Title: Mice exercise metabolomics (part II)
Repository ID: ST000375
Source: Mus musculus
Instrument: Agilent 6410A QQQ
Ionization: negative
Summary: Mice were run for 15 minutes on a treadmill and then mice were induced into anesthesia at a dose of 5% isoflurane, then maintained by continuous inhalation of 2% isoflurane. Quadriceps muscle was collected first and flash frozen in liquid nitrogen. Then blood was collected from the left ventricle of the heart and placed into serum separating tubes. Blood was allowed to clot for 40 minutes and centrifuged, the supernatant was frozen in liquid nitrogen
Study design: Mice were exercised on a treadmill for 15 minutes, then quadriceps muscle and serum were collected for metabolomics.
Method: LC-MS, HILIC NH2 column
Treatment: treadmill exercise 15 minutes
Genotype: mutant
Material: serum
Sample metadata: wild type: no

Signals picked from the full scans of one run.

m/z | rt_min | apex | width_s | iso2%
325.029 | 12.50 | 2.3e3 | 5 | -
233.001 | 12.50 | 8.0e2 | 8 | -
209.942 | 12.50 | 8.0e2 | 6 | -
210.937 | 12.51 | 3.4e3 | 7 | -
160.850 | 12.51 | 2.3e3 | 6 | -
339.043 | 12.51 | 1.7e3 | 6 | -
327.024 | 12.51 | 1.2e3 | 4 | -
239.123 | 12.51 | 1.2e3 | 6 | -
641.428 | 12.53 | 2.5e3 | 13 | -
331.107 | 12.55 | 1.4e3 | 24 | -
145.099 | 12.58 | 2.6e3 | 20 | -
285.102 | 12.58 | 1.3e3 | 74 | -
239.115 | 12.58 | 1.1e3 | 17 | -
176.983 | 12.58 | 8.7e2 | 28 | -
94.926 | 12.58 | 8.3e2 | 20 | -
316.064 | 12.60 | 1.1e3 | 46 | -
341.033 | 12.60 | 1.1e3 | 45 | -
273.037 | 12.60 | 9.9e2 | 9 | -
324.094 | 12.61 | 3.3e3 | 9 | -
261.058 | 12.61 | 2.4e3 | 5 | -
327.018 | 12.61 | 1.3e3 | 29 | -
193.056 | 12.61 | 8.3e2 | 12 | -
195.043 | 12.63 | 7.8e2 | 8 | -
276.053 | 12.65 | 1.1e3 | 9 | -
258.924 | 12.65 | 1.0e3 | 7 | -
287.914 | 12.65 | 9.2e2 | 11 | -
234.923 | 12.66 | 1.5e3 | 49 | -
174.956 | 12.66 | 1.5e3 | 42 | -
288.068 | 12.66 | 1.0e3 | 51 | -
283.266 | 12.68 | 2.4e3 | 140 | -
261.058 | 12.68 | 2.2e3 | 99 | -
136.937 | 12.68 | 1.2e3 | 78 | -
234.925 | 12.70 | 1.5e3 | 14 | -
470.258 | 12.70 | 1.3e3 | 62 | -
250.045 | 12.70 | 7.8e2 | 7 | -
274.053 | 12.71 | 2.8e3 | 47 | -
627.412 | 12.71 | 8.2e2 | 17 | -
143.108 | 12.73 | 1.4e3 | 51 | -
172.834 | 12.73 | 1.0e3 | 12 | -
116.965 | 12.73 | 8.8e2 | 40 | -
388.133 | 12.73 | 7.8e2 | 12 | -
288.065 | 12.75 | 1.2e3 | 11 | -
136.891 | 12.75 | 9.4e2 | 15 | -
92.930 | 12.78 | 1.2e3 | 23 | -
171.140 | 12.78 | 1.1e3 | 22 | -
250.040 | 12.78 | 1.1e3 | 12 | -
613.395 | 12.78 | 9.5e2 | 14 | -
132.869 | 12.78 | 8.5e2 | 44 | -
159.846 | 12.80 | 9.2e2 | 32 | -
193.051 | 12.80 | 8.4e2 | 4 | -
176.987 | 12.80 | 8.4e2 | 19 | -
331.103 | 12.81 | 1.2e3 | 5 | -
472.251 | 12.81 | 8.0e2 | 43 | -
136.892 | 12.83 | 1.2e3 | 33 | -
235.181 | 12.83 | 8.0e2 | 10 | -
342.057 | 12.83 | 7.9e2 | 7 | -
312.910 | 12.85 | 7.9e2 | 24 | -
233.926 | 12.86 | 1.4e3 | 46 | -
209.934 | 12.86 | 1.2e3 | 14 | -
137.036 | 12.88 | 3.3e3 | 10 | -
256.238 | 12.88 | 1.1e3 | 45 | -
503.273 | 12.88 | 8.1e2 | 28 | -
164.837 | 12.91 | 9.2e2 | 24 | -
388.135 | 12.91 | 8.7e2 | 33 | -
172.833 | 12.93 | 1.2e3 | 33 | -
417.072 | 12.93 | 8.2e2 | 35 | -
880.022 | 12.93 | 7.9e2 | 97 | -
288.910 | 12.95 | 2.8e3 | 46 | -
325.021 | 12.95 | 2.6e3 | 38 | -
357.105 | 12.96 | 2.9e3 | 10 | -
263.056 | 12.96 | 1.1e3 | 68 | -
330.081 | 12.96 | 1.1e3 | 26 | -
329.094 | 12.98 | 8.6e2 | 31 | -
288.069 | 13.00 | 8.7e2 | 17 | -
317.097 | 13.00 | 8.6e2 | 27 | -
501.263 | 13.00 | 7.9e2 | 17 | -
199.806 | 13.01 | 2.3e3 | 126 | -
276.050 | 13.01 | 1.1e3 | 46 | -
239.117 | 13.01 | 9.2e2 | 29 | -
258.922 | 13.03 | 1.2e3 | 40 | -
195.815 | 13.05 | 3.5e3 | 8 | -
345.091 | 13.05 | 1.8e3 | 49 | -
115.078 | 13.05 | 1.3e3 | 87 | -
194.908 | 13.05 | 1.2e3 | 35 | -
513.298 | 13.06 | 8.2e2 | 17 | -
209.937 | 13.08 | 1.3e3 | 38 | -
161.843 | 13.08 | 8.2e2 | 21 | -
274.055 | 13.10 | 2.2e3 | 14 | -
287.912 | 13.11 | 1.1e3 | 30 | -
168.840 | 13.11 | 8.6e2 | 25 | -
967.002 | 13.13 | 2.3e3 | 136 | -
250.982 | 13.13 | 1.5e3 | 17 | -
276.053 | 13.13 | 9.9e2 | 13 | -
162.841 | 13.15 | 2.4e3 | 131 | -
470.255 | 13.15 | 1.4e3 | 17 | -
171.138 | 13.15 | 1.3e3 | 29 | -
194.911 | 13.16 | 9.4e2 | 9 | -
193.057 | 13.16 | 8.9e2 | 16 | -
164.838 | 13.18 | 8.9e2 | 12 | -
211.968 | 13.20 | 8.8e2 | 10 | -
189.991 | 13.21 | 3.0e3 | 7 | -
115.006 | 13.21 | 2.7e3 | 8 | -
287.050 | 13.21 | 1.9e3 | 8 | -
88.042 | 13.21 | 1.8e3 | 9 | -
169.987 | 13.21 | 1.2e3 | 7 | -
154.014 | 13.23 | 2.8e3 | 8 | -
114.021 | 13.23 | 9.3e2 | 8 | -
71.016 | 13.23 | 8.0e2 | 8 | -
171.140 | 13.25 | 1.0e3 | 6 | -
227.946 | 13.25 | 8.7e2 | 8 | -
301.068 | 13.33 | 8.6e2 | 9 | -
243.957 | 13.35 | 8.4e2 | 8 | -
206.003 | 13.36 | 2.5e3 | 9 | -
219.979 | 13.38 | 3.1e3 | 9 | -
102.058 | 13.38 | 1.9e3 | 7 | -
353.037 | 13.38 | 1.9e3 | 6 | -
225.989 | 13.38 | 1.5e3 | 5 | -
369.014 | 13.38 | 9.7e2 | 5 | -
375.019 | 13.38 | 9.5e2 | 6 | -
241.962 | 13.40 | 2.2e3 | 10 | -
221.979 | 13.40 | 1.5e3 | 5 | -
257.935 | 13.40 | 1.3e3 | 10 | -
375.083 | 13.40 | 1.1e3 | 8 | -
209.935 | 13.43 | 9.0e2 | 16 | -
487.101 | 13.45 | 1.4e3 | 8 | -
523.077 | 13.45 | 1.3e3 | 9 | -
136.892 | 13.45 | 1.1e3 | 7 | -
428.028 | 13.45 | 7.8e2 | 6 | -
193.054 | 13.46 | 1.1e3 | 17 | -
501.267 | 13.46 | 8.5e2 | 33 | -
503.277 | 13.48 | 8.8e2 | 62 | -
250.981 | 13.50 | 1.3e3 | 35 | -
489.278 | 13.50 | 1.1e3 | 105 | -
234.922 | 13.51 | 1.1e3 | 13 | -
143.112 | 13.51 | 9.8e2 | 11 | -
164.838 | 13.51 | 9.6e2 | 17 | -
470.257 | 13.53 | 1.4e3 | 60 | -
176.048 | 13.53 | 1.4e3 | 23 | -
720.062 | 13.55 | 1.5e3 | 9 | -
331.106 | 13.55 | 1.3e3 | 9 | -
116.963 | 13.55 | 9.2e2 | 13 | -
736.035 | 13.56 | 2.1e3 | 10 | 50
578.016 | 13.56 | 1.9e3 | 10 | -
576.032 | 13.56 | 1.7e3 | 7 | -
258.924 | 13.58 | 8.0e2 | 19 | -
160.064 | 13.60 | 1.9e3 | 8 | -
250.043 | 13.60 | 1.0e3 | 18 | -
698.078 | 13.60 | 8.3e2 | 11 | -
635.355 | 13.60 | 8.0e2 | 105 | -
276.053 | 13.61 | 1.0e3 | 31 | -
513.298 | 13.61 | 8.5e2 | 7 | -
286.913 | 13.63 | 3.2e3 | 25 | -
136.895 | 13.63 | 9.8e2 | 8 | -
501.269 | 13.63 | 7.8e2 | 5 | -
433.296 | 13.65 | 9.9e2 | 78 | -
347.091 | 13.65 | 8.3e2 | 20 | -
288.913 | 13.66 | 1.6e3 | 13 | -
234.925 | 13.66 | 9.5e2 | 26 | -
132.870 | 13.66 | 7.9e2 | 36 | -
327.019 | 13.70 | 1.2e3 | 11 | -
330.082 | 13.70 | 9.2e2 | 27 | -
329.097 | 13.71 | 8.0e2 | 18 | -
195.813 | 13.73 | 3.3e3 | 71 | -
225.101 | 13.73 | 1.5e3 | 49 | -
339.036 | 13.75 | 1.6e3 | 83 | -
285.100 | 13.76 | 7.8e2 | 5 | -
160.843 | 13.80 | 2.6e3 | 133 | -
164.837 | 13.80 | 8.1e2 | 61 | -
316.066 | 13.81 | 8.3e2 | 19 | -
623.353 | 13.85 | 1.5e3 | 13 | -
288.070 | 13.86 | 9.9e2 | 20 | -
331.107 | 13.88 | 1.3e3 | 33 | -
116.966 | 13.88 | 1.1e3 | 10 | -
444.243 | 13.98 | 8.5e2 | 30 | -
263.053 | 14.01 | 1.0e3 | 64 | -
258.923 | 14.03 | 8.1e2 | 36 | -
341.033 | 14.03 | 8.0e2 | 27 | -
250.983 | 14.05 | 1.0e3 | 15 | -
199.808 | 14.06 | 1.6e3 | 9 | -
108.904 | 14.06 | 1.0e3 | 25 | -
288.069 | 14.11 | 8.0e2 | 17 | -
621.335 | 14.13 | 3.2e3 | 12 | -
218.037 | 14.13 | 1.1e3 | 12 | -
242.079 | 14.13 | 8.9e2 | 11 | -
444.237 | 14.13 | 8.0e2 | 16 | -
168.043 | 14.15 | 2.3e3 | 14 | -
327.018 | 14.16 | 1.2e3 | 54 | -
136.891 | 14.16 | 8.9e2 | 16 | -
136.935 | 14.16 | 8.6e2 | 28 | -
248.045 | 14.18 | 1.6e3 | 22 | -
96.972 | 14.20 | 8.9e2 | 14 | -
595.319 | 14.25 | 2.1e3 | 13 | -
157.126 | 14.26 | 1.7e3 | 45 | -
274.056 | 14.28 | 1.7e3 | 9 | -
171.140 | 14.30 | 1.3e3 | 65 | -
489.283 | 14.30 | 7.8e2 | 14 | -
503.272 | 14.35 | 9.2e2 | 8 | -
199.808 | 14.36 | 1.6e3 | 10 | -
302.781 | 14.36 | 9.9e2 | 13 | -
232.926 | 14.40 | 1.9e3 | 27 | -
156.917 | 14.45 | 1.1e3 | 10 | -
136.936 | 14.45 | 1.0e3 | 33 | -
156.914 | 14.46 | 1.2e3 | 24 | -
250.979 | 14.46 | 1.0e3 | 39 | -
136.892 | 14.46 | 1.0e3 | 19 | -
982.997 | 14.48 | 1.8e3 | 260 | -
292.827 | 14.48 | 9.1e2 | 18 | -
705.993 | 14.48 | 8.1e2 | 49 | -
160.842 | 14.50 | 2.0e3 | 9 | -
283.264 | 14.50 | 1.9e3 | 7 | -
246.819 | 14.50 | 7.8e2 | 13 | -
445.057 | 14.51 | 1.5e3 | 10 | -
230.847 | 14.51 | 1.3e3 | 18 | -
294.822 | 14.51 | 1.3e3 | 23 | -
94.983 | 14.51 | 8.7e2 | 63 | -
193.056 | 14.51 | 7.9e2 | 55 | -
248.045 | 14.53 | 1.4e3 | 23 | -
345.093 | 14.53 | 8.9e2 | 12 | -
387.120 | 14.55 | 3.0e3 | 10 | -
255.076 | 14.55 | 1.5e3 | 16 | -
445.052 | 14.56 | 1.5e3 | 7 | -
425.074 | 14.56 | 8.9e2 | 7 | -
368.757 | 14.58 | 9.5e2 | 19 | -
196.926 | 14.58 | 8.3e2 | 32 | -
246.815 | 14.61 | 8.9e2 | 13 | -
366.762 | 14.61 | 8.1e2 | 50 | -
172.882 | 14.63 | 1.2e3 | 27 | -
168.916 | 14.63 | 9.8e2 | 33 | -
112.898 | 14.65 | 1.1e3 | 73 | -
134.894 | 14.66 | 2.0e3 | 9 | -
386.725 | 14.66 | 8.0e2 | 35 | -
238.862 | 14.68 | 1.2e3 | 37 | -
304.778 | 14.71 | 1.4e3 | 27 | -
220.889 | 14.73 | 2.1e3 | 80 | -
208.074 | 14.73 | 9.8e2 | 29 | -
132.940 | 14.75 | 2.6e3 | 45 | -
156.992 | 14.75 | 2.4e3 | 65 | -
138.943 | 14.75 | 1.6e3 | 64 | -
304.782 | 14.76 | 1.2e3 | 22 | -
296.823 | 14.76 | 7.9e2 | 31 | -
72.972 | 14.78 | 1.4e3 | 54 | -
141.018 | 14.78 | 9.4e2 | 36 | -
60.995 | 14.80 | 2.3e3 | 56 | -
114.982 | 14.80 | 1.1e3 | 42 | -
250.984 | 14.80 | 8.5e2 | 17 | -
248.813 | 14.80 | 7.9e2 | 31 | -
210.929 | 14.81 | 9.0e2 | 12 | -
368.759 | 14.83 | 9.4e2 | 13 | -
239.036 | 14.85 | 1.1e3 | 8 | -
172.887 | 14.85 | 1.0e3 | 6 | -
110.901 | 14.86 | 1.9e3 | 70 | -
228.852 | 14.86 | 1.4e3 | 12 | -
248.049 | 14.86 | 1.2e3 | 12 | -
239.041 | 14.86 | 1.1e3 | 9 | -
206.871 | 14.86 | 8.4e2 | 26 | -
143.110 | 14.88 | 1.2e3 | 16 | -
124.009 | 14.88 | 1.1e3 | 42 | -
134.932 | 14.88 | 1.0e3 | 13 | -
283.266 | 14.91 | 2.0e3 | 28 | -
114.983 | 14.91 | 1.1e3 | 26 | -
108.904 | 14.93 | 1.7e3 | 61 | -
227.200 | 14.93 | 7.9e2 | 9 | -
310.795 | 14.95 | 2.2e3 | 58 | -
312.793 | 14.95 | 1.4e3 | 55 | -
114.928 | 14.95 | 1.1e3 | 48 | -
210.925 | 14.96 | 9.9e2 | 9 | -
90.938 | 14.96 | 8.7e2 | 40 | -
228.849 | 14.98 | 1.3e3 | 19 | -
192.958 | 14.98 | 9.6e2 | 55 | -
292.828 | 14.98 | 9.3e2 | 18 | -
246.816 | 14.98 | 9.0e2 | 26 | -
880.023 | 14.98 | 8.9e2 | 68 | -
322.744 | 14.98 | 8.1e2 | 14 | -
157.124 | 15.00 | 1.6e3 | 7 | -
302.782 | 15.00 | 1.3e3 | 41 | -
172.883 | 15.00 | 1.2e3 | 16 | -
263.053 | 15.00 | 9.6e2 | 26 | -
384.729 | 15.00 | 8.4e2 | 39 | -
238.861 | 15.01 | 1.3e3 | 24 | -
176.047 | 15.01 | 1.2e3 | 44 | -
156.915 | 15.01 | 9.7e2 | 36 | -
327.016 | 15.03 | 9.4e2 | 18 | -
138.943 | 15.05 | 1.7e3 | 63 | -
248.043 | 15.05 | 1.2e3 | 6 | -
294.823 | 15.05 | 1.2e3 | 18 | -
325.022 | 15.06 | 2.1e3 | 51 | -
196.927 | 15.06 | 8.8e2 | 23 | -
143.108 | 15.08 | 1.1e3 | 25 | -
114.928 | 15.08 | 8.9e2 | 23 | -
160.844 | 15.10 | 2.0e3 | 44 | -
230.847 | 15.10 | 1.4e3 | 38 | -
292.832 | 15.10 | 8.7e2 | 8 | -
115.078 | 15.10 | 8.7e2 | 49 | -
188.905 | 15.11 | 1.3e3 | 68 | -
489.276 | 15.13 | 9.6e2 | 45 | -
157.126 | 15.15 | 1.7e3 | 5 | -
256.238 | 15.16 | 9.8e2 | 57 | -
274.055 | 15.18 | 1.8e3 | 45 | -
136.937 | 15.18 | 9.1e2 | 31 | -
489.278 | 15.20 | 1.4e3 | 29 | -
401.991 | 15.21 | 2.5e3 | 12 | -
487.284 | 15.21 | 2.3e3 | 73 | -
421.956 | 15.21 | 9.8e2 | 11 | -
433.296 | 15.21 | 9.8e2 | 33 | -
258.922 | 15.21 | 8.7e2 | 25 | -
491.898 | 15.23 | 2.2e3 | 15 | 97
455.922 | 15.23 | 1.7e3 | 13 | -
403.985 | 15.23 | 1.3e3 | 11 | -
546.207 | 15.23 | 1.3e3 | 8 | -
116.961 | 15.23 | 1.2e3 | 10 | -
1093.421 | 15.23 | 9.2e2 | 7 | -
347.087 | 15.23 | 9.2e2 | 8 | -
635.143 | 15.23 | 8.2e2 | 11 | -
513.292 | 15.23 | 8.0e2 | 12 | -
143.049 | 15.25 | 2.4e3 | 12 | -
288.069 | 15.25 | 2.1e3 | 14 | -
128.037 | 15.25 | 1.7e3 | 15 | -
261.058 | 15.25 | 1.4e3 | 27 | -
727.027 | 15.25 | 1.4e3 | 10 | -
380.009 | 15.25 | 1.4e3 | 12 | -
330.073 | 15.25 | 1.1e3 | 11 | -
477.920 | 15.25 | 8.7e2 | 13 | -
457.918 | 15.25 | 8.5e2 | 17 | -
208.072 | 15.25 | 7.8e2 | 14 | -
689.072 | 15.26 | 2.3e3 | 11 | 31
143.047 | 15.26 | 2.0e3 | 11 | -
157.124 | 15.26 | 1.6e3 | 9 | -
177.038 | 15.26 | 1.5e3 | 21 | -
304.062 | 15.26 | 1.3e3 | 32 | -
475.923 | 15.26 | 1.0e3 | 12 | -
529.287 | 15.26 | 8.6e2 | 20 | -
288.909 | 15.26 | 8.2e2 | 27 | -
501.270 | 15.26 | 8.1e2 | 20 | -
228.100 | 15.28 | 1.2e3 | 14 | -
329.073 | 15.28 | 1.2e3 | 11 | -
366.016 | 15.28 | 9.9e2 | 8 | -
472.250 | 15.28 | 9.0e2 | 18 | -
545.293 | 15.28 | 8.8e2 | 7 | -
330.078 | 15.28 | 8.8e2 | 27 | -
635.356 | 15.28 | 8.6e2 | 47 | -
327.021 | 15.28 | 8.5e2 | 11 | -
388.133 | 15.28 | 8.3e2 | 61 | -
345.085 | 15.30 | 2.4e3 | 22 | -
274.052 | 15.30 | 1.8e3 | 7 | -
444.239 | 15.30 | 8.4e2 | 16 | -
160.010 | 15.31 | 8.5e2 | 16 | -
752.122 | 15.31 | 8.1e2 | 12 | -
486.249 | 15.31 | 7.9e2 | 17 | -
503.271 | 15.33 | 1.3e3 | 36 | -
420.966 | 15.33 | 8.1e2 | 11 | -
714.165 | 15.35 | 2.1e3 | 13 | -
274.056 | 15.35 | 2.1e3 | 31 | -
154.946 | 15.36 | 2.9e3 | 130 | -
199.806 | 15.36 | 2.1e3 | 34 | -
232.926 | 15.40 | 3.5e3 | 31 | -
276.053 | 15.40 | 8.0e2 | 33 | -
116.964 | 15.41 | 9.7e2 | 6 | -
317.098 | 15.41 | 7.9e2 | 27 | -
195.813 | 15.43 | 2.6e3 | 69 | -
248.046 | 15.43 | 1.4e3 | 17 | -
459.260 | 15.45 | 1.3e3 | 9 | -
515.285 | 15.45 | 8.3e2 | 63 | -
171.140 | 15.46 | 1.1e3 | 45 | -
246.891 | 15.46 | 7.9e2 | 20 | -
447.226 | 15.48 | 1.1e3 | 8 | -
187.102 | 15.50 | 9.4e2 | 12 | -
343.215 | 15.51 | 1.7e3 | 8 | -
187.098 | 15.51 | 1.1e3 | 9 | -
389.181 | 15.53 | 2.5e3 | 8 | -
160.844 | 15.53 | 2.1e3 | 34 | -
318.077 | 15.53 | 1.1e3 | 37 | -
488.277 | 15.53 | 8.3e2 | 26 | -
156.991 | 15.55 | 1.3e3 | 32 | -
470.268 | 15.55 | 1.2e3 | 11 | -
256.239 | 15.55 | 1.0e3 | 45 | -
375.169 | 15.56 | 2.0e3 | 8 | -
339.039 | 15.56 | 1.3e3 | 7 | -
263.053 | 15.56 | 9.5e2 | 23 | -
315.181 | 15.60 | 2.1e3 | 8 | -
361.157 | 15.60 | 9.1e2 | 5 | -
285.102 | 15.60 | 8.7e2 | 29 | -
250.981 | 15.61 | 1.3e3 | 15 | -
233.924 | 15.61 | 8.0e2 | 12 | -
236.861 | 15.63 | 2.0e3 | 7 | -
136.935 | 15.63 | 1.1e3 | 25 | -
333.115 | 15.63 | 9.0e2 | 8 | -
433.294 | 15.63 | 8.7e2 | 31 | -
230.846 | 15.65 | 9.4e2 | 16 | -
134.897 | 15.66 | 3.3e3 | 61 | -
325.022 | 15.66 | 2.1e3 | 30 | -
248.047 | 15.66 | 1.2e3 | 5 | -
157.125 | 15.68 | 2.0e3 | 40 | -
116.962 | 15.68 | 1.5e3 | 35 | -
276.053 | 15.68 | 7.9e2 | 10 | -
233.927 | 15.68 | 7.9e2 | 16 | -
210.930 | 15.70 | 2.2e3 | 45 | -
283.266 | 15.70 | 2.0e3 | 31 | -
114.928 | 15.70 | 1.1e3 | 30 | -
173.959 | 15.70 | 9.5e2 | 32 | -
208.936 | 15.71 | 3.5e3 | 47 | -
